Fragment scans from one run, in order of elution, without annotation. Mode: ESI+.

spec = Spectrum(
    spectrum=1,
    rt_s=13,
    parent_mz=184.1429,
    productMz=[59.0621, 82.9979, 84.0832, 101.0738, 101.1090, 125.1077, 143.0515, 184.1427],
    I=[10, 24, 49, 6, 53, 14, 4, 100]
)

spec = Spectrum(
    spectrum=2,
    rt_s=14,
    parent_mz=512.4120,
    productMz=[89.0623, 133.0850, 177.1119, 327.2037, 495.4041, 512.4125],
    I=[8, 12, 8, 36, 3, 100]
)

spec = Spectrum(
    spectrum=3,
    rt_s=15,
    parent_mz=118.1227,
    productMz=[58.0661, 59.0491, 59.0624, 59.0734, 72.0790, 74.0635, 86.0943, 99.9717, 101.1158, 118.1191],
    I=[68, 4, 12, 21, 13, 3, 100, 7, 15, 97]
)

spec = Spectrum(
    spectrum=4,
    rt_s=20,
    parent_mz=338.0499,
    productMz=[71.0404, 73.0380, 88.0659, 105.0904, 141.0702, 177.0431, 179.0417, 194.0708, 230.0520, 232.0414, 283.0425, 285.0438, 321.2564, 338.0520],
    I=[18, 6, 19, 5, 5, 100, 95, 7, 5, 20, 3, 20, 4, 4]
)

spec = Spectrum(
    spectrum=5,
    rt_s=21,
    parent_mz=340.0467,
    productMz=[71.0393, 73.0360, 88.0650, 90.0623, 105.0932, 143.0630, 177.0432, 179.0404, 181.0369, 196.0693, 232.0450, 234.0401, 285.0474, 287.0438, 323.1540, 340.0417],
    I=[12, 8, 11, 6, 5, 3, 37, 100, 26, 6, 10, 5, 7, 13, 7, 7]
)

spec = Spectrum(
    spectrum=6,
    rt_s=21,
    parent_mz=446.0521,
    productMz=[88.0667, 133.0915, 177.0420, 179.0397, 181.0405, 196.0694, 230.0438, 232.0398, 283.0514, 285.0467, 287.0422, 338.0460, 340.0421, 340.0738, 342.0443, 429.2308, 429.2644, 446.0521],
    I=[14, 14, 43, 100, 32, 17, 12, 20, 17, 42, 56, 45, 15, 11, 11, 26, 13, 13]
)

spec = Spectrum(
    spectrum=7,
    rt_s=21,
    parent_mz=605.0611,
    productMz=[135.0003, 298.9908, 299.0109, 359.0453, 478.9296, 522.9707, 526.8974, 544.8472, 561.2303, 561.2641, 605.0522],
    I=[57, 34, 100, 75, 43, 98, 15, 15, 94, 94, 65]
)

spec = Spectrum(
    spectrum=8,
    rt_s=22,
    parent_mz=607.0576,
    productMz=[186.9963, 244.9530, 268.9962, 302.9078, 323.0931, 344.9878, 360.8752, 360.9671, 367.3340, 384.9109, 442.8746, 442.9710, 466.9187, 490.9621, 500.8427, 525.2897, 547.2631, 590.1248],
    I=[23, 88, 16, 21, 15, 36, 43, 48, 16, 41, 73, 32, 100, 52, 14, 49, 15, 16]
)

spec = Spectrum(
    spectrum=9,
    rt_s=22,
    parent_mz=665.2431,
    productMz=[269.0027, 307.0168, 315.0984, 315.1329, 333.1120, 343.0927, 433.0024, 443.1392, 501.0207, 529.2023, 587.2095, 605.0731, 605.2223, 627.2140, 629.1865, 629.2394, 647.2488, 665.2470],
    I=[13, 6, 20, 16, 10, 7, 7, 16, 11, 17, 10, 9, 18, 22, 7, 16, 23, 100]
)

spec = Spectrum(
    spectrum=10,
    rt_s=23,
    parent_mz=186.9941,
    productMz=[104.9937, 112.8961, 186.9953],
    I=[100, 11, 46]
)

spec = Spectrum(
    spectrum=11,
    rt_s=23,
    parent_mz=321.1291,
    productMz=[96.9236, 98.9230, 112.8913, 136.9409, 138.9387, 140.9372, 181.0257, 220.9395, 222.8966, 222.9394, 238.8711, 238.8857, 238.9122, 239.0212, 260.9313, 262.9803, 285.0824, 321.1316],
    I=[1, 2, 2, 3, 26, 17, 1, 15, 2, 12, 2, 1, 11, 4, 3, 4, 3, 100]
)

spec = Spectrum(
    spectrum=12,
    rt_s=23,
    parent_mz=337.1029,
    productMz=[94.9295, 96.9220, 98.9195, 112.8962, 114.8953, 136.9404, 138.9393, 140.9373, 172.9031, 173.0574, 186.9926, 236.9180, 238.9142, 239.0659, 254.8545, 254.9849, 276.9088, 337.1062],
    I=[1, 3, 1, 12, 14, 13, 30, 12, 3, 1, 2, 28, 31, 3, 19, 2, 2, 100]
)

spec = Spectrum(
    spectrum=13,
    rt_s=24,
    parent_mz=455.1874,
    productMz=[136.9396, 192.9660, 202.9735, 235.0100, 236.9093, 274.9975, 275.0671, 275.1173, 290.9001, 291.0390, 291.0763, 299.0480, 314.9844, 357.0500, 357.0849, 373.0531, 373.1049, 394.9225],
    I=[15, 30, 14, 11, 11, 14, 24, 16, 10, 100, 47, 16, 13, 50, 42, 18, 32, 33]
)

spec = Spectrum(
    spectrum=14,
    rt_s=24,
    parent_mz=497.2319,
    productMz=[136.9404, 218.9433, 234.9169, 300.9473, 316.9202, 332.8963, 398.9221, 414.8989, 497.2343],
    I=[77, 53, 40, 26, 86, 17, 26, 8, 100]
)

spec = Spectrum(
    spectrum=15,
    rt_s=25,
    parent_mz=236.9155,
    productMz=[136.9412, 138.9394, 194.0937, 236.9173],
    I=[56, 100, 3, 41]
)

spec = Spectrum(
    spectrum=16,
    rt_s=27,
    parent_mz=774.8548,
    productMz=[136.9435, 218.9407, 300.9411, 316.9193, 332.8953, 398.9283, 414.8829, 425.1407, 480.9122, 496.8927, 578.9011, 594.8733, 610.8713, 616.8403, 676.8617, 676.8829, 774.8462, 774.8645],
    I=[19, 41, 23, 74, 30, 19, 24, 32, 23, 43, 34, 100, 22, 22, 64, 31, 95, 41]
)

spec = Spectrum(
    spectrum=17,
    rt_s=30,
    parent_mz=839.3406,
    productMz=[425.1369, 453.1677, 839.3412],
    I=[48, 100, 14]
)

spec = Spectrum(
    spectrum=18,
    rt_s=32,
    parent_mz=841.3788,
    productMz=[425.1364, 426.1396, 427.1375, 453.1675, 454.1711, 455.1691],
    I=[11, 16, 27, 35, 55, 100]
)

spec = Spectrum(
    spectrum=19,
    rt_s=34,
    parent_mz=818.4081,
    productMz=[119.0856, 135.0801, 281.1384, 387.1810, 404.2072, 415.2123, 432.2388, 818.4125],
    I=[11, 3, 6, 27, 15, 100, 46, 22]
)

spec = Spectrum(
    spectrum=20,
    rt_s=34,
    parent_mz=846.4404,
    productMz=[119.0856, 135.0807, 281.1389, 295.1185, 397.2021, 415.2112, 432.2377, 846.4420],
    I=[14, 6, 12, 4, 4, 100, 51, 18]
)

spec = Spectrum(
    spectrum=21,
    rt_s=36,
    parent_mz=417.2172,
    productMz=[91.0547, 119.0854, 120.0891, 121.0926, 135.0789, 136.0827, 297.1235, 417.2172],
    I=[2, 68, 45, 13, 4, 4, 2, 100]
)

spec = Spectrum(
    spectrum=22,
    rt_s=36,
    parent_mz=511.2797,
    productMz=[97.0767, 437.1920, 453.1675, 511.2845],
    I=[100, 58, 92, 96]
)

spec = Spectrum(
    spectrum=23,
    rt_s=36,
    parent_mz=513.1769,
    productMz=[58.0701, 98.9758, 99.0924, 124.9920, 185.0110, 215.0344, 229.0526, 233.0454, 245.0405, 259.0665, 275.0575, 319.0859, 379.1211, 393.1353, 437.1908, 453.1624, 513.1788],
    I=[2, 2, 8, 5, 5, 3, 2, 3, 2, 5, 2, 3, 2, 1, 1, 31, 100]
)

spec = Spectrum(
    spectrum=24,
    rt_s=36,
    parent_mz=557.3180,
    productMz=[84.0807, 143.1176, 143.1551, 177.1185, 229.0495, 437.1834, 437.1981, 453.1476, 475.1599, 497.1982, 497.2473, 539.4337, 557.3125],
    I=[4, 100, 30, 5, 17, 5, 15, 5, 8, 41, 5, 11, 8]
)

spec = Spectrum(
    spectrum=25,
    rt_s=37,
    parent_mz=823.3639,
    productMz=[409.1620, 437.1935, 823.3672],
    I=[23, 100, 25]
)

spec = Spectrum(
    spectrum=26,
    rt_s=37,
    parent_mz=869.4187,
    productMz=[453.1681, 454.1720, 455.1692],
    I=[43, 63, 100]
)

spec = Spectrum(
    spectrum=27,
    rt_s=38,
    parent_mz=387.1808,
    productMz=[71.0493, 77.0379, 93.0692, 105.0698, 119.0487, 121.0648, 147.0620, 175.0142, 231.0756, 267.1234, 275.0680, 281.1012, 331.1301, 387.1851],
    I=[2, 3, 4, 64, 5, 11, 4, 20, 2, 6, 6, 4, 43, 100]
)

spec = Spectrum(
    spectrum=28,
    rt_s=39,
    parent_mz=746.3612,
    productMz=[119.0847, 135.0797, 281.1358, 415.2111, 432.2377, 746.3536],
    I=[12, 3, 5, 100, 61, 6]
)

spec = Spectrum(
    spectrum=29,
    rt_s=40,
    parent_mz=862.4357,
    productMz=[119.0852, 133.0645, 279.1241, 281.1388, 297.1343, 397.1903, 415.2110, 429.2334, 431.2092, 432.2357, 433.2424, 434.2219, 448.2004, 448.2332, 454.1770, 862.4324],
    I=[13, 7, 4, 8, 17, 3, 100, 4, 24, 40, 4, 3, 7, 15, 3, 32]
)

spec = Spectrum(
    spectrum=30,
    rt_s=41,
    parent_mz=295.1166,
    productMz=[79.0586, 97.0301, 105.0684, 127.0411, 133.0663, 151.0755, 157.0523, 179.1471, 205.0818, 277.1091, 277.2157, 295.1162],
    I=[6, 8, 22, 7, 100, 5, 6, 4, 6, 9, 24, 43]
)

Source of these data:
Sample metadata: run type: pooled QC; method: positive mode
Data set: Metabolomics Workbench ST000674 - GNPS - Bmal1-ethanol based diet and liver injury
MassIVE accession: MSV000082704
